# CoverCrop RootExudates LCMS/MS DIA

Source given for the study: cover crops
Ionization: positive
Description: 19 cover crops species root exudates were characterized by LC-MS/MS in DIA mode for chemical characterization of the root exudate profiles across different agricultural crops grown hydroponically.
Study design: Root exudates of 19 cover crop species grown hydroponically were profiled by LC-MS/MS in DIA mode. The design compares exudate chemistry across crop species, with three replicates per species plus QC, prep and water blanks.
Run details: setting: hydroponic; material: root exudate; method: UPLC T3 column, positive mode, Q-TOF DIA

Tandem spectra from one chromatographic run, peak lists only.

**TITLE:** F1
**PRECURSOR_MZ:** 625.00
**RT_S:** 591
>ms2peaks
172.170(1000)
201.047(182)
254.249(327)
278.248(246)
279.094(187)
282.222(175)
290.248(161)
371.164(252)
411.094(311)
515.262(407)
$$$$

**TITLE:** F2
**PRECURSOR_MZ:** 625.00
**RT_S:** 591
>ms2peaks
172.170(1000)
201.047(184)
254.248(308)
278.248(277)
282.223(185)
290.248(194)
294.222(183)
371.163(260)
411.094(293)
515.263(447)
$$$$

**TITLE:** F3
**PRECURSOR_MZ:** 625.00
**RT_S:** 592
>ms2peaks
172.170(1000)
201.047(237)
254.248(333)
278.248(378)
284.236(271)
290.249(285)
294.222(246)
371.163(383)
411.093(286)
515.261(567)
$$$$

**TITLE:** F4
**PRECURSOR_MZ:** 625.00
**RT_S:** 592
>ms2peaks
172.170(1000)
201.046(456)
278.248(611)
279.095(437)
282.222(416)
284.237(407)
290.248(422)
294.223(434)
371.163(638)
515.262(809)
$$$$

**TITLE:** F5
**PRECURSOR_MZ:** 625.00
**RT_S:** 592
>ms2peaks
172.170(721)
278.248(872)
279.093(570)
282.222(547)
284.237(525)
290.248(601)
294.222(537)
355.245(535)
371.163(892)
515.262(1000)
$$$$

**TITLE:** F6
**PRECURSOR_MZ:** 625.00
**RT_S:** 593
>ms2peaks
278.248(841)
282.222(599)
290.248(673)
294.222(602)
355.246(679)
371.163(968)
429.283(649)
469.333(772)
515.262(1000)
538.427(849)
$$$$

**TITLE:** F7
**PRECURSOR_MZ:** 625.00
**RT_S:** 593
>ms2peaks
201.047(479)
278.248(671)
279.094(452)
290.248(500)
294.222(441)
371.163(646)
429.283(551)
469.332(896)
515.262(447)
538.426(1000)
$$$$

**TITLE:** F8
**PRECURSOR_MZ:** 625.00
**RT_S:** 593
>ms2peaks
278.249(590)
279.095(346)
282.222(375)
290.248(379)
294.222(328)
371.163(553)
429.283(490)
469.332(929)
538.426(1000)
539.430(339)
$$$$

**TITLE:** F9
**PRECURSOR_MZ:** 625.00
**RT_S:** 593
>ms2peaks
201.048(275)
278.249(448)
279.095(281)
282.222(294)
290.249(319)
294.223(271)
371.163(431)
429.284(381)
469.332(1000)
538.426(851)
$$$$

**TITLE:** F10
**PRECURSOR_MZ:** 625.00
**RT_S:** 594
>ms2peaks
201.047(267)
278.248(446)
279.095(264)
282.222(280)
290.249(315)
371.164(402)
429.283(266)
469.331(1000)
470.336(262)
538.426(644)
$$$$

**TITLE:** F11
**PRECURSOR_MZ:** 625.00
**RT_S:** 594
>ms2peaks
201.048(306)
278.249(546)
279.095(311)
282.221(313)
284.238(304)
290.248(343)
294.224(283)
371.163(415)
469.332(1000)
538.428(526)
$$$$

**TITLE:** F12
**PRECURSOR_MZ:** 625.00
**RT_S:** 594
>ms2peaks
201.047(335)
278.249(677)
279.095(394)
282.223(410)
284.237(421)
290.248(484)
327.251(316)
371.163(458)
469.332(1000)
538.426(353)
$$$$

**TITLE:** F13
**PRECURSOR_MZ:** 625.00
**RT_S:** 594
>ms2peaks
201.047(598)
278.248(1000)
282.222(682)
284.237(645)
290.248(742)
319.224(644)
327.251(805)
371.163(750)
399.272(819)
469.331(969)
$$$$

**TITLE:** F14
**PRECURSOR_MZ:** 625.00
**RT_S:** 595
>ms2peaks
201.047(460)
228.233(586)
278.249(814)
282.222(504)
284.238(572)
290.249(623)
319.224(473)
327.251(1000)
371.163(573)
399.272(876)
$$$$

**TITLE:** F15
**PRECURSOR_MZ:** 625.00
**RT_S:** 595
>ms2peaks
201.047(361)
228.233(611)
278.248(609)
279.095(328)
284.237(370)
290.248(451)
319.224(360)
327.251(1000)
371.164(382)
399.272(782)
$$$$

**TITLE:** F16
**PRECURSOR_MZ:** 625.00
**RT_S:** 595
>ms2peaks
228.233(739)
278.248(481)
279.094(302)
284.237(294)
290.248(373)
319.224(298)
327.250(1000)
371.163(314)
399.272(722)
495.344(290)
$$$$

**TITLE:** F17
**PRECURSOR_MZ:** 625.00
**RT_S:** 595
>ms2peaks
228.233(707)
278.248(427)
290.248(307)
319.224(283)
324.327(396)
327.251(1000)
371.164(278)
399.272(555)
495.345(301)
589.316(310)
$$$$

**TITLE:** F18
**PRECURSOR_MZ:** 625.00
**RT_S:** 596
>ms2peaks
228.233(797)
278.248(455)
290.249(368)
319.224(294)
324.328(592)
327.251(1000)
371.163(323)
399.272(500)
495.344(419)
589.315(302)
$$$$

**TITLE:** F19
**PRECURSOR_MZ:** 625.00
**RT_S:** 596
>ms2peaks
228.233(815)
278.248(475)
290.249(386)
319.224(347)
324.327(775)
327.251(1000)
371.163(401)
399.272(381)
495.344(480)
589.316(318)
$$$$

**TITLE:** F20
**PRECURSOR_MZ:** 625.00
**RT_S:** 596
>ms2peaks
105.071(371)
228.233(763)
278.248(646)
290.249(509)
319.224(480)
324.327(911)
327.252(1000)
371.164(578)
495.344(587)
582.473(516)
$$$$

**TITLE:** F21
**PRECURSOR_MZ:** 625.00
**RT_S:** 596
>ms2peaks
105.070(516)
228.233(678)
278.248(722)
290.248(550)
319.224(526)
324.327(1000)
327.251(866)
371.163(824)
443.299(567)
582.473(713)
$$$$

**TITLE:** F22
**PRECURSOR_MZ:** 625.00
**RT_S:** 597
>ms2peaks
105.070(707)
278.248(754)
290.249(575)
319.223(536)
324.326(729)
327.251(598)
339.158(583)
371.163(1000)
443.298(921)
582.472(620)
$$$$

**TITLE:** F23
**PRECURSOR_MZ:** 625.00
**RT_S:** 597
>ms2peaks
105.070(659)
278.248(592)
290.249(492)
319.225(451)
324.326(430)
339.158(717)
371.163(1000)
443.298(934)
526.282(537)
548.295(453)
$$$$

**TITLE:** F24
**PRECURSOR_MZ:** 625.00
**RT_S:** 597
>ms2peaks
105.070(636)
278.248(581)
290.249(431)
339.158(754)
371.163(1000)
371.277(487)
443.298(851)
526.282(491)
548.295(527)
570.310(494)
$$$$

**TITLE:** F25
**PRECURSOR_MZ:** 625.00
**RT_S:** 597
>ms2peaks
105.070(637)
278.248(480)
290.248(384)
339.158(778)
371.163(1000)
371.276(714)
443.298(800)
526.281(433)
548.295(523)
570.309(515)
$$$$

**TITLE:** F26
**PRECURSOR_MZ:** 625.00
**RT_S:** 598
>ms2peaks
105.070(584)
278.249(479)
290.249(367)
339.159(733)
371.163(1000)
371.277(955)
443.298(611)
548.295(431)
570.309(503)
592.322(416)
$$$$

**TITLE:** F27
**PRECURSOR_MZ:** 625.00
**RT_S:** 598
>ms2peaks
105.070(456)
278.248(387)
290.248(307)
324.326(360)
339.158(622)
371.163(839)
371.277(1000)
443.299(362)
570.309(384)
592.321(343)
$$$$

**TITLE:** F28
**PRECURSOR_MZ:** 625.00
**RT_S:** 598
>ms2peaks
105.070(371)
278.248(325)
324.327(510)
339.158(508)
371.163(759)
371.277(1000)
487.324(357)
570.310(268)
592.322(283)
614.335(263)
$$$$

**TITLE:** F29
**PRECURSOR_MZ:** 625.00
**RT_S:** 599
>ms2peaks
105.070(358)
278.248(303)
290.248(229)
324.327(789)
339.158(445)
365.146(268)
371.163(759)
371.277(1000)
487.325(431)
592.322(229)
$$$$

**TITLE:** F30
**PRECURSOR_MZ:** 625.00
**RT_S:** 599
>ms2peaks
105.070(365)
133.087(214)
278.248(295)
290.248(231)
324.326(1000)
339.158(385)
365.146(253)
371.163(753)
371.277(924)
487.325(457)
$$$$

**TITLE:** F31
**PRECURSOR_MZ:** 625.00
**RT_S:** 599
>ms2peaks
105.070(380)
278.248(222)
324.326(1000)
339.159(273)
365.146(223)
371.163(659)
371.277(634)
487.325(417)
504.270(214)
526.283(221)
$$$$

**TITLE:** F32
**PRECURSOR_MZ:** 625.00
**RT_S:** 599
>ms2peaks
105.070(483)
324.327(1000)
371.163(674)
371.276(460)
415.304(270)
487.325(365)
504.270(302)
526.283(338)
531.352(301)
548.296(293)
$$$$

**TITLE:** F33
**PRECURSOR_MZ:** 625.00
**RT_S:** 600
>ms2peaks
105.070(722)
324.326(1000)
371.163(881)
371.276(380)
415.303(537)
504.269(468)
526.282(555)
531.351(501)
548.296(540)
570.309(431)
$$$$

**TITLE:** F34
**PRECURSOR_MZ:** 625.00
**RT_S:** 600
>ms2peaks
105.070(1000)
324.326(770)
371.163(940)
415.303(872)
504.269(556)
526.283(810)
531.351(664)
548.295(790)
570.309(733)
592.323(517)
$$$$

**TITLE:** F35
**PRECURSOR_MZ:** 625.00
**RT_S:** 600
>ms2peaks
105.070(1000)
371.163(830)
415.303(964)
526.282(734)
531.351(568)
548.296(849)
548.798(497)
570.309(826)
570.810(510)
592.322(641)
$$$$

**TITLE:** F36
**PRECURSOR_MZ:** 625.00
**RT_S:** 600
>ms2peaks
105.070(989)
371.163(710)
415.303(1000)
526.282(658)
548.296(835)
548.797(499)
570.309(869)
570.810(528)
592.322(745)
614.334(564)
$$$$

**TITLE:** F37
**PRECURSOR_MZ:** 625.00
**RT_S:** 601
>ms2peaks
105.070(959)
371.163(688)
415.303(1000)
548.295(749)
570.308(857)
570.810(518)
575.377(517)
592.322(805)
592.823(545)
614.334(670)
$$$$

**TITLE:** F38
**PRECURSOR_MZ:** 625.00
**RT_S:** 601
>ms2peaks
105.070(959)
371.163(760)
415.303(1000)
548.295(663)
570.308(872)
570.810(536)
575.377(631)
592.321(895)
592.823(595)
614.334(832)
$$$$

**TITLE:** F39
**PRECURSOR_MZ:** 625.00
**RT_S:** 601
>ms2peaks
105.070(1000)
371.163(869)
415.303(892)
570.308(809)
575.377(695)
592.322(930)
592.823(581)
614.334(896)
614.836(600)
619.403(560)
$$$$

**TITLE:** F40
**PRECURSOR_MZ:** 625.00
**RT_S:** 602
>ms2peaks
105.070(915)
371.163(1000)
415.303(761)
459.329(762)
570.308(653)
575.377(691)
592.322(847)
614.334(918)
614.836(587)
619.403(863)
$$$$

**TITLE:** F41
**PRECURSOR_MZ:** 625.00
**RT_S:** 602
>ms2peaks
105.070(649)
227.201(517)
371.163(957)
415.303(514)
459.330(997)
575.377(511)
592.322(566)
614.335(630)
614.837(431)
619.404(1000)
$$$$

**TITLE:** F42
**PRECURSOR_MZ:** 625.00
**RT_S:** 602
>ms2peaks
105.070(364)
227.201(447)
371.163(788)
415.303(262)
433.257(296)
459.329(1000)
483.368(291)
592.323(274)
614.335(349)
619.404(835)
$$$$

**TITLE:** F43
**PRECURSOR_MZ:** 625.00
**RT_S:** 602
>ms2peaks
105.070(208)
227.201(416)
278.248(205)
365.146(215)
371.163(743)
433.256(301)
459.329(1000)
460.332(211)
483.368(384)
619.403(652)
$$$$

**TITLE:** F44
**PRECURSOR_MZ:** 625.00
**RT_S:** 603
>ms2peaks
227.201(470)
278.248(216)
365.146(242)
371.163(787)
433.257(353)
459.329(1000)
460.333(228)
483.368(469)
503.356(304)
619.404(515)
$$$$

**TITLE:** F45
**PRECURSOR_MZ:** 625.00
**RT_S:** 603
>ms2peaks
227.201(567)
278.248(269)
290.249(256)
365.146(270)
371.163(957)
433.257(467)
459.330(1000)
483.369(626)
503.356(576)
619.403(388)
$$$$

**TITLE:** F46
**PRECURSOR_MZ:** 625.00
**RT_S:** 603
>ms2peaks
227.201(546)
278.249(277)
290.248(261)
365.146(297)
371.163(1000)
433.256(460)
443.208(318)
459.330(773)
483.368(501)
503.356(796)
$$$$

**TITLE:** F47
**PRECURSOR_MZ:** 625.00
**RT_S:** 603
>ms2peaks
227.201(509)
278.248(271)
365.146(290)
371.163(1000)
433.256(427)
443.208(389)
459.329(495)
477.283(305)
483.368(389)
503.355(959)
$$$$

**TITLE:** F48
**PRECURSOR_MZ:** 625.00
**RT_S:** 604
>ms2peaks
227.201(443)
365.146(292)
371.163(999)
433.257(371)
443.207(394)
459.330(299)
477.283(356)
503.356(1000)
527.262(298)
547.383(302)
$$$$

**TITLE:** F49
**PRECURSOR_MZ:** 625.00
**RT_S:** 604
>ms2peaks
227.201(412)
290.248(288)
365.146(291)
371.164(1000)
433.258(319)
443.208(435)
477.283(473)
503.356(959)
527.263(423)
547.382(469)
$$$$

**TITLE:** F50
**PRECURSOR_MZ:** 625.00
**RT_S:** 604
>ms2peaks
227.201(338)
278.249(299)
365.146(300)
371.163(1000)
443.207(454)
477.283(550)
503.356(807)
527.262(552)
547.382(656)
596.490(285)
$$$$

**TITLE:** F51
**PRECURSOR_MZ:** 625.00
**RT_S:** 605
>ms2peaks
227.201(282)
278.248(295)
365.146(313)
371.164(1000)
443.207(489)
477.283(627)
503.356(583)
527.263(626)
547.382(829)
596.489(330)
$$$$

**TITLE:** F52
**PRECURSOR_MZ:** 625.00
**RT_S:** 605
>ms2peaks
184.074(381)
278.248(307)
365.147(316)
371.163(1000)
443.208(453)
477.283(731)
503.356(405)
527.263(688)
547.382(904)
591.408(328)
$$$$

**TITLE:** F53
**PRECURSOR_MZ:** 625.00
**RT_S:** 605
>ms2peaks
184.074(462)
278.248(349)
365.146(337)
371.163(1000)
443.208(466)
477.283(778)
527.263(821)
530.457(384)
547.382(907)
591.409(511)
$$$$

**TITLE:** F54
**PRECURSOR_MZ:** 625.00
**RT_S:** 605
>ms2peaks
184.073(513)
278.248(329)
365.146(326)
371.163(1000)
443.208(439)
477.283(800)
527.262(966)
530.458(399)
547.381(723)
591.407(638)
$$$$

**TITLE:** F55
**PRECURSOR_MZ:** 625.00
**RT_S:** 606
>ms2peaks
184.074(453)
278.248(293)
371.163(921)
443.208(344)
477.283(684)
527.262(1000)
528.266(292)
530.457(340)
547.382(476)
591.408(626)
$$$$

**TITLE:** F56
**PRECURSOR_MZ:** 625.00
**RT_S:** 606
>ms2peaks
184.074(336)
365.146(256)
371.163(815)
443.208(257)
477.283(547)
521.310(303)
527.262(1000)
528.265(264)
547.381(264)
591.408(565)
$$$$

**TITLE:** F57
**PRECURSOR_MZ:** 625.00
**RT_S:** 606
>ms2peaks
184.074(235)
278.249(218)
365.146(226)
371.163(694)
477.283(416)
495.345(202)
521.309(311)
527.262(1000)
528.266(279)
591.408(427)
$$$$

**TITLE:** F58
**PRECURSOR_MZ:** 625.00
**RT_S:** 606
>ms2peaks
278.249(210)
290.248(175)
365.146(200)
371.163(655)
477.284(311)
495.346(206)
521.310(337)
527.262(1000)
528.266(264)
591.409(323)
$$$$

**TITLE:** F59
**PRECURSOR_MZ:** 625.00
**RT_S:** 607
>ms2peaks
278.248(179)
365.146(216)
371.163(673)
473.344(176)
477.283(248)
495.344(244)
521.309(360)
527.262(1000)
528.265(270)
591.408(224)
$$$$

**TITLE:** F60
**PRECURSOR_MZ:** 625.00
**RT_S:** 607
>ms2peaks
278.249(190)
290.248(169)
365.146(209)
371.163(670)
473.344(197)
477.283(198)
495.344(276)
521.310(404)
527.262(1000)
528.266(268)
$$$$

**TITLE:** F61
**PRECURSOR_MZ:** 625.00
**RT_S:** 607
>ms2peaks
278.249(200)
290.248(190)
365.147(227)
371.163(703)
473.344(194)
477.284(161)
495.345(316)
521.309(411)
527.262(1000)
528.266(262)
$$$$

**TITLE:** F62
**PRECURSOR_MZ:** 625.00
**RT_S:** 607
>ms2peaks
278.248(228)
290.248(211)
365.147(244)
371.163(787)
473.345(193)
495.345(399)
521.310(460)
527.262(1000)
528.266(281)
565.335(182)
$$$$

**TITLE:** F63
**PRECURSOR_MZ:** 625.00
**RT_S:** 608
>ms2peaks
278.248(215)
365.147(258)
371.163(792)
473.345(220)
495.345(475)
517.371(213)
521.310(456)
527.262(1000)
528.265(276)
565.335(225)
$$$$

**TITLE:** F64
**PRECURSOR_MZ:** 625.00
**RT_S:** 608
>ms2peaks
278.248(245)
365.146(252)
371.163(835)
375.251(234)
419.277(223)
495.345(550)
521.309(425)
527.262(1000)
528.265(272)
565.335(291)
$$$$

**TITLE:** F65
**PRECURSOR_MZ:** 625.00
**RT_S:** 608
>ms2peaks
278.248(265)
290.248(223)
365.147(266)
371.163(835)
375.251(294)
495.345(608)
521.309(351)
527.262(1000)
528.265(255)
565.336(320)
$$$$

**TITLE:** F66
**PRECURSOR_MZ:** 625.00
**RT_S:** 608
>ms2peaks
278.249(260)
365.146(235)
371.163(774)
375.251(315)
419.278(227)
495.346(699)
521.309(271)
527.263(1000)
528.266(258)
565.335(331)
$$$$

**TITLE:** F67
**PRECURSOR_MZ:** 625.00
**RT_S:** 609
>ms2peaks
278.248(260)
371.163(738)
375.251(327)
419.278(220)
495.345(732)
517.371(210)
521.309(221)
527.262(1000)
528.265(249)
565.335(344)
$$$$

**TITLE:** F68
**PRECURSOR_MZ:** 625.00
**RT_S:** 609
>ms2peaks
278.248(269)
290.249(242)
371.163(730)
375.251(389)
419.277(264)
495.345(869)
496.348(236)
527.262(1000)
528.266(270)
565.335(341)
$$$$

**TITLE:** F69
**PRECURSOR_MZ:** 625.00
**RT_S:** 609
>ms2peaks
278.249(269)
371.163(653)
375.252(407)
419.278(357)
463.304(271)
495.345(927)
496.349(259)
527.263(1000)
528.266(255)
565.335(330)
$$$$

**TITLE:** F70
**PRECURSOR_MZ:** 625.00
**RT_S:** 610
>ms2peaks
278.248(263)
290.249(255)
371.163(627)
375.251(394)
419.277(464)
463.304(303)
495.345(1000)
496.349(286)
527.263(882)
565.336(275)
$$$$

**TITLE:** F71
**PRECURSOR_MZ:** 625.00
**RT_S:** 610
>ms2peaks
278.249(221)
290.248(217)
371.163(521)
375.251(352)
419.277(536)
463.304(304)
495.345(1000)
496.349(299)
527.262(759)
609.362(211)
$$$$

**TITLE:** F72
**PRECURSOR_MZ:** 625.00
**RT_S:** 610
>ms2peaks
278.248(205)
290.248(199)
371.163(428)
375.251(296)
419.277(664)
463.304(318)
495.345(1000)
496.348(302)
527.262(627)
609.362(199)
$$$$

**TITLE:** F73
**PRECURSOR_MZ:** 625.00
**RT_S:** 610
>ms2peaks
278.249(201)
290.249(195)
371.164(379)
375.251(247)
419.277(764)
463.304(284)
495.345(1000)
496.348(287)
507.330(205)
527.263(528)
$$$$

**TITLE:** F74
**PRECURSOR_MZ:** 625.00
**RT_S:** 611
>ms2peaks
278.249(198)
371.164(325)
419.277(891)
420.281(203)
463.304(305)
495.345(1000)
496.348(296)
507.330(223)
527.262(517)
615.314(198)
$$$$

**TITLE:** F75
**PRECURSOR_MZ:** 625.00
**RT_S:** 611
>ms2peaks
371.164(255)
419.277(919)
420.281(207)
463.304(302)
495.345(1000)
496.348(286)
507.330(223)
527.262(550)
542.458(344)
615.314(209)
$$$$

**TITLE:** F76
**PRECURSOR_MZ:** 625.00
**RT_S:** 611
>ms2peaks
371.164(219)
419.277(984)
420.281(250)
463.304(335)
495.345(1000)
496.348(297)
507.330(230)
524.446(203)
527.262(607)
542.458(420)
$$$$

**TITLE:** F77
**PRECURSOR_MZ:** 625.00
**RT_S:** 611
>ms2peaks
419.277(995)
420.281(221)
463.304(408)
495.345(1000)
496.349(297)
507.330(246)
524.446(219)
527.263(651)
542.458(423)
615.315(217)
$$$$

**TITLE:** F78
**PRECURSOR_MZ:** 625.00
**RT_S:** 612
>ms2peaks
419.277(991)
420.280(223)
463.303(505)
495.345(1000)
496.348(297)
507.329(227)
524.446(178)
527.262(669)
542.458(386)
615.316(177)
$$$$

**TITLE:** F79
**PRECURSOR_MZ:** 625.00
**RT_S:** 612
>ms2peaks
419.277(916)
420.281(204)
463.304(635)
467.206(205)
495.345(1000)
496.349(281)
507.330(255)
527.262(597)
542.458(244)
615.315(162)
$$$$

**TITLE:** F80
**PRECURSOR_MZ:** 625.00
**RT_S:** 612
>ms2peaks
419.277(861)
420.280(199)
463.303(778)
464.307(191)
467.206(296)
495.345(1000)
496.349(305)
507.329(261)
527.262(513)
551.356(165)
$$$$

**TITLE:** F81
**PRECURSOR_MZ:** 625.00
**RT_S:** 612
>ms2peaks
419.277(757)
420.281(177)
463.304(947)
464.307(218)
467.206(364)
495.345(1000)
496.348(295)
507.330(309)
527.263(426)
551.356(164)
$$$$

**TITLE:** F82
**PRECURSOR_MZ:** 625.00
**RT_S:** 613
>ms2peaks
419.277(613)
420.280(132)
463.303(1000)
464.307(251)
467.205(409)
495.344(922)
496.348(268)
507.330(354)
527.263(323)
551.356(165)
$$$$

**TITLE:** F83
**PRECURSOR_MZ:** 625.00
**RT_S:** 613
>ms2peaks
419.277(485)
463.303(1000)
464.307(250)
467.205(433)
475.319(141)
495.344(827)
496.348(235)
507.329(409)
527.262(252)
551.355(158)
$$$$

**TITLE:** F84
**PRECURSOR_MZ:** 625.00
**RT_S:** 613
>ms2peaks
419.277(344)
463.303(1000)
464.307(256)
467.205(439)
475.319(143)
495.345(735)
496.348(207)
507.329(492)
527.262(207)
551.355(183)
$$$$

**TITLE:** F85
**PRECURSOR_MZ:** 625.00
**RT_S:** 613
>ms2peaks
419.277(275)
463.303(1000)
464.307(253)
467.205(467)
495.344(677)
496.348(199)
507.329(600)
508.333(165)
527.262(190)
551.355(198)
$$$$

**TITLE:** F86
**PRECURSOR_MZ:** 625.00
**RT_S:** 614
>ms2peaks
419.277(222)
463.303(1000)
464.307(257)
467.205(489)
495.345(643)
496.348(181)
507.330(763)
508.333(185)
527.262(191)
551.356(279)
$$$$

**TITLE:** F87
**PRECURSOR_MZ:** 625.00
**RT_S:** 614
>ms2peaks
388.394(229)
419.277(176)
463.303(1000)
464.307(248)
467.205(496)
495.345(583)
507.329(885)
508.333(229)
527.262(192)
551.356(380)
$$$$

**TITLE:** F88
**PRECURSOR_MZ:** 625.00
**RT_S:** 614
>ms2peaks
371.163(196)
388.394(294)
463.303(905)
464.307(229)
467.205(500)
495.345(528)
507.330(1000)
508.334(277)
551.356(493)
595.382(207)
$$$$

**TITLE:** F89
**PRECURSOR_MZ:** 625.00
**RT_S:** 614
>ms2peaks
371.164(220)
388.394(270)
463.303(721)
464.307(176)
467.205(449)
495.345(394)
507.330(1000)
508.333(263)
551.356(544)
595.382(239)
$$$$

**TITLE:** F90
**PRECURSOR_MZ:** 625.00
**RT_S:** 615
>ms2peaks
371.163(272)
388.394(165)
463.303(462)
467.206(344)
495.345(240)
507.330(1000)
508.334(268)
551.356(719)
552.359(207)
595.382(389)
$$$$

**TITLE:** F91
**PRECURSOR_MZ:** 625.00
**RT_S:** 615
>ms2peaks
371.163(318)
463.303(366)
467.206(331)
495.345(177)
507.329(1000)
508.333(276)
551.356(811)
552.359(235)
595.382(515)
596.386(159)
$$$$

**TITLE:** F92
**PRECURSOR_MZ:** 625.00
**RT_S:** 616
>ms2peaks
371.163(378)
463.303(318)
467.206(295)
495.344(144)
507.330(1000)
508.333(274)
551.356(938)
552.359(278)
595.382(648)
596.385(201)
$$$$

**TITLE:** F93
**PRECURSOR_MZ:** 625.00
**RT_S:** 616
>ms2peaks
371.163(438)
463.303(296)
467.206(279)
507.329(922)
508.333(238)
527.262(157)
551.355(1000)
552.359(296)
595.382(733)
596.385(232)
$$$$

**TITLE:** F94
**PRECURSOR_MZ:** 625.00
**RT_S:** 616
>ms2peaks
371.163(452)
463.303(262)
467.205(225)
507.330(752)
508.333(190)
527.263(209)
551.356(1000)
552.359(289)
595.382(845)
596.386(267)
$$$$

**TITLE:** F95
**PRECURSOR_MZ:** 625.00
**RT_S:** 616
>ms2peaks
365.146(178)
371.164(521)
463.302(243)
467.206(205)
507.330(685)
527.262(261)
551.356(1000)
552.359(283)
595.382(942)
596.387(317)
$$$$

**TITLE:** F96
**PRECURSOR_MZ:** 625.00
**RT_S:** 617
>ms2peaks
365.147(186)
371.164(544)
463.302(226)
467.206(156)
507.329(546)
527.262(282)
551.356(929)
552.360(262)
595.383(1000)
596.386(318)
$$$$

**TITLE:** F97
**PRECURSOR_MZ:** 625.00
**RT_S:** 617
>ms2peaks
133.087(171)
365.146(178)
371.164(590)
463.302(197)
507.328(481)
527.263(322)
551.356(830)
552.358(239)
595.382(1000)
596.385(317)
$$$$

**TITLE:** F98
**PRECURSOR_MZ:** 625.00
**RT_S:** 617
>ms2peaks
133.087(208)
365.147(193)
371.164(625)
463.300(211)
507.328(447)
527.263(341)
551.356(730)
552.361(197)
595.383(1000)
596.386(308)
$$$$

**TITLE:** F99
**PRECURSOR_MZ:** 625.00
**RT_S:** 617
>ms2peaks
133.087(217)
365.147(233)
371.164(741)
463.300(229)
507.328(465)
527.263(380)
551.355(684)
552.359(201)
595.382(1000)
596.387(326)
$$$$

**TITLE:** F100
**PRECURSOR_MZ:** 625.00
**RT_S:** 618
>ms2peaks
133.086(253)
365.146(249)
371.164(854)
463.299(218)
487.232(240)
507.327(561)
527.263(428)
551.354(688)
595.382(1000)
596.386(294)
$$$$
